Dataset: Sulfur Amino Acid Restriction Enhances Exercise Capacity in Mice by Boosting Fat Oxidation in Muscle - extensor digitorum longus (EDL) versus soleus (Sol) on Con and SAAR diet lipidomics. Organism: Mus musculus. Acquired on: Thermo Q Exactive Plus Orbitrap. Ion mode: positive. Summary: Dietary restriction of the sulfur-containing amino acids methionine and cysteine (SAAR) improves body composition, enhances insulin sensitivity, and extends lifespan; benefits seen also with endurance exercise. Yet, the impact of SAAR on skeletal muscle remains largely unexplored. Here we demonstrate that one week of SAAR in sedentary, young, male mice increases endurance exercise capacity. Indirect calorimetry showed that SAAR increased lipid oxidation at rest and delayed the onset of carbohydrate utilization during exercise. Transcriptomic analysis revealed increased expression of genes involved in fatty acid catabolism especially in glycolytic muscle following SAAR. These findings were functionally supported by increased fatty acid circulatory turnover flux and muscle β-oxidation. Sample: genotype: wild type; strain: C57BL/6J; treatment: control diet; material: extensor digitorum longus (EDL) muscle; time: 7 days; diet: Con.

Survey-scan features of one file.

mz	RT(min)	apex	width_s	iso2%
468.389	8.38	2.2e6	11	-
311.294	8.41	1.6e7	10	2
331.190	8.43	1.9e6	10	-
522.355	8.45	5.4e6	17	5
452.373	8.45	2.3e6	11	-
424.363	8.50	2.2e6	11	-
381.336	8.52	5.3e6	11	3
255.210	8.52	4.5e6	10	-
323.198	8.52	1.9e6	14	-
341.305	8.55	3.4e6	37	-
454.425	8.55	2.0e6	11	-
301.216	8.60	1.1e7	17	2
526.431	8.60	1.9e6	13	-
307.263	8.62	8.2e6	21	2
289.252	8.62	6.1e6	18	2
482.405	8.71	2.0e6	11	-
428.373	8.74	1.2e7	13	4
281.190	8.76	2.2e6	10	-
321.240	8.79	2.8e6	36	-
287.237	8.83	2.7e7	10	2
327.229	8.83	5.3e6	11	-
269.226	8.83	4.2e6	10	-
438.379	8.86	1.9e6	13	-
454.389	8.93	3.5e6	13	4
273.221	8.95	2.8e6	16	-
554.176	9.02	2.0e6	10	27
524.371	9.14	3.0e7	16	5
303.232	9.14	7.9e6	16	2
546.353	9.14	2.8e6	16	5
351.325	9.19	2.2e6	10	-
353.341	9.28	1.7e7	10	3
269.099	9.31	2.8e6	10	4
300.289	9.31	1.9e6	9	-
482.324	9.31	1.9e6	14	-
717.614	9.36	3.2e6	13	11
423.383	9.40	3.0e6	13	3
285.221	9.47	7.7e6	13	2
304.227	9.47	6.6e6	10	-
287.200	9.47	2.1e6	10	-
870.549	9.47	2.0e6	31	13
309.182	9.50	5.8e6	8	-
674.463	9.50	3.4e6	8	9
256.263	9.50	2.5e6	11	-
313.216	9.54	9.8e6	10	2
335.198	9.54	2.0e6	8	-
305.247	9.59	4.8e6	20	2
287.237	9.66	6.5e6	21	2
255.210	9.68	1.9e6	17	-
628.195	9.75	2.7e6	10	34
259.242	9.78	2.5e6	10	-
282.279	9.80	2.1e6	11	-
273.221	9.82	2.9e6	14	-
320.258	9.85	2.7e6	15	-
271.205	9.92	2.1e6	11	-
325.213	9.96	3.5e6	14	-
780.754	9.99	8.4e6	8	15
754.739	9.99	5.7e6	7	13
768.754	9.99	4.9e6	8	14
739.703	9.99	1.9e6	8	11
681.650	10.01	7.1e7	10	12
326.305	10.03	2.1e6	10	-
665.597	10.06	2.7e6	13	15
701.619	10.08	2.1e8	13	15
723.600	10.08	3.0e7	13	12
800.723	10.08	3.0e7	17	-
774.707	10.08	1.4e7	18	-
788.723	10.08	1.1e7	17	15
746.676	10.08	1.1e7	17	14
818.733	10.08	5.2e6	14	16
759.671	10.08	3.4e6	20	12
683.608	10.08	2.3e6	13	13
783.671	10.08	1.9e6	15	15
265.252	10.13	3.4e6	15	-
802.732	10.15	4.6e6	17	-
776.714	10.15	2.0e6	18	-
283.263	10.22	2.3e6	15	-
325.310	10.22	1.8e6	11	-
275.236	10.24	1.9e6	24	-
395.388	10.27	1.3e7	10	3
412.414	10.27	2.4e6	10	-
459.265	10.27	2.2e6	10	-
328.320	10.34	2.1e6	8	-
365.222	10.36	2.6e6	8	-
702.213	10.53	1.9e6	10	34
284.294	10.57	2.5e6	11	-
774.515	10.62	2.6e6	10	13
729.650	10.67	4.5e6	11	14
310.310	10.83	3.6e6	11	-
474.313	10.85	5.3e6	10	5
332.292	10.85	2.8e6	7	-
723.600	10.88	1.5e7	13	12
401.341	10.88	2.8e6	10	-
366.097	10.90	4.1e6	7	29
271.242	10.90	2.3e6	8	-
344.116	10.92	1.1e7	8	34
790.559	10.92	4.2e6	20	-
838.559	10.95	6.0e6	15	14
529.344	11.11	2.7e6	8	6
354.336	11.16	4.4e6	10	-
338.341	11.25	6.6e6	11	2
360.325	11.35	1.6e7	10	3
437.435	11.35	7.2e6	10	5
454.461	11.35	3.6e6	10	4
433.415	11.35	2.2e6	10	-
447.430	11.35	2.2e6	8	19
391.284	11.49	7.6e7	10	3
490.389	11.49	1.6e7	11	5
464.373	11.49	1.2e7	11	5
413.265	11.49	1.0e7	11	3
478.389	11.49	8.5e6	11	5
436.341	11.49	5.7e6	10	4
279.159	11.49	4.3e6	11	-
803.542	11.49	3.6e6	8	15
798.587	11.49	2.2e6	8	16
371.315	11.56	4.3e6	10	3
338.186	11.68	4.1e6	10	-
439.251	11.87	3.2e6	11	9
338.341	11.89	7.6e7	11	3
675.676	11.89	6.8e6	10	11
321.315	11.89	2.2e6	11	-
331.157	11.98	2.4e6	10	9
697.658	11.98	2.0e6	6	11
360.323	12.01	5.3e7	10	2
965.618	12.01	2.0e6	10	-
723.600	12.08	2.6e7	11	12
413.266	12.08	4.9e6	13	3
964.614	12.08	2.9e6	11	-
358.201	12.08	2.3e6	76	-
637.624	12.22	3.5e6	11	9
678.507	12.26	5.1e6	10	8
657.593	12.31	1.8e7	11	10
756.697	12.31	4.7e6	11	-
679.574	12.31	2.6e6	8	11
744.697	12.31	2.5e6	13	13
730.681	12.31	2.5e6	13	14
366.372	12.33	7.1e6	8	2
728.522	12.33	3.9e6	17	10
487.462	12.43	2.9e6	11	6
701.560	12.43	2.5e6	13	10
388.357	12.45	2.4e7	10	3
475.462	12.45	5.2e6	10	-
461.446	12.45	4.8e6	10	5
479.482	12.45	3.9e6	10	6
496.508	12.45	3.7e6	10	5
775.711	12.47	2.1e6	59	-
704.522	12.57	1.8e7	13	10
802.537	12.59	4.8e6	13	12
934.640	12.64	4.1e6	8	20
683.608	12.68	4.3e6	18	-
719.569	12.68	3.6e6	11	9
766.559	12.73	3.9e6	10	12
577.519	12.73	2.8e6	10	8
800.723	12.78	8.1e6	60	-
728.522	12.78	4.3e6	11	-
788.723	12.78	3.7e6	60	-
774.708	12.80	3.8e6	60	-
746.676	12.80	2.9e6	57	14
928.590	12.82	3.9e6	11	-
778.538	12.87	1.3e8	11	-
730.537	12.87	4.6e7	17	11
800.519	12.87	7.2e6	11	-
904.590	12.87	5.9e6	11	15
887.564	12.87	2.3e6	11	13
627.534	12.87	2.0e6	13	11
828.552	12.92	1.8e7	14	15
754.537	12.94	2.7e7	11	12
712.469	12.96	6.6e6	10	10
752.519	12.96	2.4e6	18	-
836.542	13.01	1.2e7	13	14
429.372	13.01	2.4e6	8	5
718.537	13.03	5.1e6	11	10
725.555	13.08	2.4e6	13	11
703.574	13.10	6.6e7	11	10
665.655	13.10	2.3e7	12	10
804.553	13.13	2.2e8	12	15
695.443	13.13	3.6e6	10	11
780.552	13.15	5.1e7	24	-
826.534	13.15	1.1e7	12	-
736.490	13.15	4.2e6	11	12
613.271	13.15	1.9e6	11	5
786.505	13.17	6.4e6	12	15
802.535	13.17	2.7e6	21	-
685.623	13.22	1.0e8	12	12
707.603	13.22	8.2e6	11	12
772.728	13.22	6.1e6	12	13
758.712	13.22	5.8e6	12	16
667.612	13.22	4.9e6	11	12
702.649	13.22	4.8e6	11	12
743.676	13.22	2.3e6	12	14
784.727	13.24	9.5e6	12	20
730.681	13.24	3.8e6	12	14
802.739	13.24	1.9e6	14	-
706.537	13.26	1.2e8	10	10
531.407	13.26	1.3e7	11	5
728.519	13.26	6.6e6	10	-
756.553	13.29	7.8e7	19	13
421.284	13.29	2.0e6	8	-
878.568	13.33	7.6e6	8	19
792.552	13.36	3.1e7	10	13
762.505	13.36	2.6e7	10	12
854.568	13.38	1.2e7	10	15
744.552	13.38	9.8e6	11	12
729.590	13.38	5.2e6	11	10
852.549	13.40	7.3e6	11	-
768.552	13.40	6.4e6	10	12
830.568	13.43	2.0e8	10	16
705.589	13.45	3.9e6	10	-
782.568	13.47	5.7e7	13	13
390.335	13.52	1.5e7	10	3
732.554	13.54	3.3e8	14	11
754.534	13.54	1.3e7	13	-
836.520	13.57	5.9e6	10	14
550.628	13.57	2.5e6	11	8
818.568	13.59	1.7e7	11	14
880.583	13.59	7.9e6	11	18
717.590	13.61	4.5e6	11	9
794.568	13.64	8.5e6	11	12
770.568	13.64	5.0e6	11	14
812.521	13.64	4.2e6	8	15
788.522	13.66	8.1e7	8	14
833.587	13.66	1.1e7	8	5
632.276	13.66	2.8e6	7	-
810.502	13.66	2.8e6	8	-
720.553	13.71	1.3e7	7	10
856.584	13.71	3.5e6	8	14
740.521	13.71	3.3e6	7	15
764.522	13.71	3.0e6	8	13
828.549	13.73	1.2e7	8	9
806.569	13.77	1.1e9	14	-
810.577	13.77	4.2e6	14	-
805.837	13.77	2.2e6	14	-
807.302	13.82	2.3e6	12	-
758.569	13.84	2.9e8	14	12
838.536	13.84	6.5e6	12	18
782.569	13.89	3.4e8	12	-
785.577	13.89	8.1e6	8	-
804.552	13.94	3.8e6	8	-
983.873	13.96	1.4e7	14	24
746.569	13.98	1.3e7	11	11
814.535	13.98	2.4e6	8	14
854.565	13.98	2.3e6	8	-
832.583	14.01	1.4e8	10	16
808.583	14.03	3.5e8	11	13
764.522	14.07	2.0e8	11	13
731.606	14.07	9.7e7	11	11
830.566	14.07	4.1e6	12	-
713.655	14.07	2.5e6	12	16
623.502	14.07	1.9e6	11	13
716.522	14.10	7.2e6	10	10
740.521	14.12	1.2e7	10	12
641.302	14.12	3.9e6	10	4
786.503	14.12	2.8e6	12	-
454.107	14.14	3.8e6	8	56
784.583	14.17	1.3e8	19	13
772.527	14.17	5.1e6	11	12
734.569	14.19	2.7e8	10	11
756.550	14.19	4.3e6	10	-
536.165	14.21	4.6e6	10	25
790.539	14.24	1.3e8	10	14
535.435	14.24	8.8e6	8	7
793.581	14.24	2.0e6	4	-
790.570	14.26	7.0e7	10	-
820.583	14.26	3.2e7	11	14
772.584	14.26	9.0e6	15	12
812.518	14.26	2.3e6	11	13
767.540	14.28	1.1e7	10	5
742.538	14.28	6.1e6	11	11
796.583	14.31	8.1e6	11	13
766.571	14.31	7.2e6	10	12
742.574	14.31	4.6e6	10	-
840.552	14.33	1.3e7	10	16
760.586	14.37	6.5e8	12	12
782.566	14.42	1.7e7	15	-
816.589	14.44	3.7e6	12	-
816.553	14.47	2.7e6	12	-
768.588	14.47	1.9e6	15	-
792.588	14.49	1.7e7	17	-
778.537	14.49	1.0e7	11	12
822.600	14.49	4.2e6	12	14
748.528	14.51	1.9e8	11	13
745.622	14.51	6.1e6	11	10
519.440	14.51	5.0e6	10	7
818.605	14.51	2.6e6	10	17
580.602	14.51	2.1e6	10	10
770.508	14.54	4.4e6	11	10
660.307	14.56	9.2e7	7	4
418.367	14.56	4.8e7	8	4
677.334	14.56	3.3e7	7	5
682.289	14.56	2.0e7	7	4
391.283	14.56	8.4e6	11	3
338.341	14.56	6.3e6	11	3
720.365	14.56	3.7e6	7	6
531.407	14.56	2.7e6	11	5
440.349	14.56	2.2e6	8	-
641.302	14.56	2.1e6	10	-
685.623	14.58	1.7e7	12	12
724.527	14.58	1.4e7	8	11
794.604	14.58	5.4e6	8	14
700.527	14.58	3.9e6	8	9
798.600	14.58	2.1e6	15	12
657.592	14.58	1.9e6	12	14
718.538	14.61	8.2e6	10	10
748.583	14.61	3.7e6	17	15
856.580	14.63	1.4e7	12	15
834.601	14.67	5.6e8	11	16
774.543	14.67	3.5e7	11	13
718.573	14.67	5.8e6	11	-
786.600	14.70	1.7e8	18	14
810.600	14.74	1.5e8	12	15
720.590	14.74	2.8e6	11	12
750.542	14.77	2.1e7	10	12
726.543	14.77	2.7e6	10	12
832.583	14.79	4.0e6	10	-
774.600	14.81	1.3e7	11	11
860.615	14.81	4.6e6	10	-
744.589	14.86	5.5e6	11	-
814.534	14.86	4.2e6	21	-
837.618	14.88	4.3e7	12	5
792.554	14.91	3.8e8	12	14
746.605	14.91	1.2e7	11	11
651.534	14.91	2.7e6	11	11
610.183	14.93	7.8e6	10	33
463.331	14.93	5.7e6	10	5
607.391	14.93	3.8e6	10	8
759.637	14.95	1.9e7	11	11
744.554	14.95	1.7e7	12	11
762.543	14.95	2.8e6	19	11
768.553	14.98	4.5e7	11	13
812.615	15.02	5.2e7	11	15
669.334	15.02	1.6e7	11	4
818.569	15.02	6.2e6	11	-
762.600	15.04	3.6e7	10	12
785.654	15.04	3.8e6	19	-
537.535	15.07	8.5e6	11	6
848.615	15.09	1.4e7	11	15
818.604	15.09	8.9e6	10	-
702.543	15.11	1.6e7	10	8
795.571	15.11	1.2e7	10	5
774.317	15.11	4.8e6	10	5
800.615	15.11	4.8e6	11	13
582.509	15.11	1.9e6	14	7
824.615	15.14	3.8e6	11	11
786.657	15.14	1.9e6	18	-
547.345	15.16	2.7e6	10	8
563.467	15.18	1.6e7	10	8
820.620	15.18	3.4e6	15	12
788.616	15.21	1.4e8	13	13
862.631	15.21	4.3e6	13	-
770.570	15.23	5.5e6	10	12
728.558	15.25	1.5e7	13	12
811.667	15.30	2.2e7	11	14
806.568	15.30	1.5e7	13	14
776.559	15.32	9.2e7	11	-
779.567	15.32	2.0e6	7	-
838.631	15.35	1.2e7	10	15
773.654	15.35	5.0e6	10	9
798.539	15.35	4.3e6	14	13
608.525	15.35	4.1e6	14	9
531.408	15.35	2.3e6	47	-
782.569	15.35	2.0e6	28	-
547.472	15.37	7.2e6	10	8
564.498	15.37	3.7e6	10	6
338.341	15.39	5.1e6	40	3
814.631	15.42	1.3e7	13	14
752.559	15.42	1.1e7	11	12
799.668	15.42	3.7e6	14	12
802.739	15.42	2.3e6	22	16
746.569	15.44	7.8e6	11	11
681.650	15.44	7.6e6	54	11
788.722	15.44	5.5e6	22	17
774.708	15.44	4.1e6	32	14
772.729	15.44	3.1e6	22	-
758.713	15.44	2.3e6	31	-
684.203	15.46	9.8e6	8	43
566.551	15.48	5.7e7	11	8
548.540	15.48	3.1e7	11	7
558.509	15.48	6.4e6	10	6
653.655	15.48	2.5e6	10	9
627.452	15.48	2.3e6	10	9
665.655	15.51	5.2e6	14	-
588.532	15.51	4.8e6	11	8
784.729	15.51	2.0e6	33	-
639.640	15.51	1.8e6	10	9
778.573	15.53	2.0e7	13	10
800.723	15.53	5.2e6	31	-
796.584	15.53	4.6e6	11	15
682.540	15.53	2.9e6	10	10
746.677	15.53	1.9e6	31	-
800.556	15.55	2.2e6	10	-
634.540	15.58	4.1e6	7	-
802.631	15.60	2.9e6	10	-
662.904	15.62	2.1e6	14	-
763.560	15.65	2.8e7	18	-
708.510	15.65	2.4e7	17	-
584.524	15.65	4.8e6	14	12
710.517	15.65	3.0e6	17	-
780.567	15.67	1.4e8	15	15
752.538	15.67	1.4e7	14	-
685.434	15.67	1.1e7	15	10
820.584	15.67	3.1e6	10	64
